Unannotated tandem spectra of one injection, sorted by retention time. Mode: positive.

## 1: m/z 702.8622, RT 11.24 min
226.952|1000
184.075|935
158.965|282
362.925|95
333.198|90
294.942|89
227.958|68
226.907|67
430.916|55
319.227|50
335.222|45
185.081|42
125.002|40
497.245|38
257.154|37
184.012|35
336.211|34
294.912|33

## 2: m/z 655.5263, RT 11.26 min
511.373|1000
257.147|460
512.379|312
655.532|147
135.001|133
226.951|130
315.004|105
513.381|105
257.109|102
512.326|98
484.390|75
258.150|71
511.259|62
194.153|55
134.028|47
104.103|45
270.974|44
483.366|44
287.173|43
202.989|42
539.423|40
554.426|39

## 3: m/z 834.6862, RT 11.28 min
226.950|1000
158.964|291
362.928|282
430.906|265
497.269|139
294.941|131
135.004|124
226.914|110
270.967|92
526.252|86
527.247|77
831.429|77
356.051|67
703.511|66
701.556|63
146.985|62
149.017|60
441.114|60
287.961|58
435.458|56
164.991|55
327.237|54
495.098|54
718.421|54
526.132|53
632.176|53

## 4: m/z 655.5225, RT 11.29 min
511.375|1000
257.152|418
512.374|301
135.005|83
258.157|76
511.283|63
158.967|59
247.006|51
540.460|50
483.384|48
483.341|44
459.254|43
553.437|37
270.983|35
513.347|35
244.996|34
568.455|33
226.957|30

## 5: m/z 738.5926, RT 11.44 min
670.608|1000
671.618|560
367.244|465
735.581|312
736.588|278
672.604|153
368.236|122
135.006|72
226.952|69
469.228|63
368.176|56
270.985|43
317.247|42
158.967|42
369.258|39
738.599|37
362.932|37
358.953|36
262.944|34
397.125|34
367.164|32

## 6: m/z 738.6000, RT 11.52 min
670.606|1000
367.244|877
735.591|589
671.618|511
736.591|436
670.547|220
226.950|147
368.249|132
738.598|114
317.247|110
672.608|104
735.513|98
369.247|89
670.455|87
469.210|63
671.487|54
672.568|49
270.984|47
158.954|46
368.181|43
369.361|43
317.207|40
135.006|37
670.409|37
401.064|37
367.110|34
370.230|34
148.123|31

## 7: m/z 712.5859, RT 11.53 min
644.587|1000
645.599|600
646.603|161
226.957|90
335.200|68
645.449|66
644.469|61
644.377|43
161.009|42
336.216|42
193.007|42
643.962|41
304.972|38
301.177|38

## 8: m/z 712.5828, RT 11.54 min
644.598|1000
645.604|450
646.613|119
335.228|68
644.429|47
647.615|47
335.203|43
645.483|38
217.092|35
644.275|32
164.016|31

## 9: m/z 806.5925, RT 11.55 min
670.606|1000
671.615|397
146.984|223
804.485|180
736.586|169
226.947|164
367.208|164
735.574|156
158.965|151
525.246|149
751.518|144
670.489|136
510.264|116
270.976|112
737.593|98
671.512|96
625.517|94
627.522|92
736.512|86
524.233|76
526.270|75
226.916|74
134.999|73
672.605|69
749.497|62
291.081|62
673.586|62
527.264|60
368.222|59
738.594|58
467.215|56
330.948|55
469.228|55
537.220|55
198.086|54
522.223|54

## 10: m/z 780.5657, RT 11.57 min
644.594|1000
645.596|390
226.950|154
644.477|130
158.962|89
301.217|78
509.002|62
646.642|56
646.555|51
645.494|49
173.087|44
763.514|39
226.924|39
335.219|38
575.484|37
645.293|36
573.525|35
442.910|34
599.495|34
600.506|33
646.603|33
437.184|33
164.976|32
520.271|32
445.327|31

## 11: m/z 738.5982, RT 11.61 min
670.608|1000
367.235|401
671.612|377
735.586|296
226.952|210
736.600|173
736.558|160
672.598|147
670.498|138
158.962|96
135.006|91
368.250|78
738.594|72
270.985|66
469.241|61
271.987|55
200.954|54
469.204|52
601.517|50
481.289|49
107.092|49
180.189|46
477.188|45
396.862|41
243.210|40
367.164|40
153.056|38
203.056|38

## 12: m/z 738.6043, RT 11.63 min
670.600|1000
367.242|471
671.621|361
735.582|281
670.527|195
226.947|187
736.597|175
672.607|125
736.553|113
368.246|112
270.976|89
469.195|75
421.231|74
735.480|71
672.552|65
158.965|61
330.092|61
367.183|56
326.954|55
354.230|55
351.226|53
469.233|52
349.225|51
495.251|51
670.418|51
267.135|47
176.068|46
135.000|45
189.043|45
194.948|45
200.954|45
314.987|45

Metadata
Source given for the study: animalia
Mass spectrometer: maXis
Preparation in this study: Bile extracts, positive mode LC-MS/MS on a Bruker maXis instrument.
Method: positive mode LC-MS/MS, maXis
Material: bile
Title: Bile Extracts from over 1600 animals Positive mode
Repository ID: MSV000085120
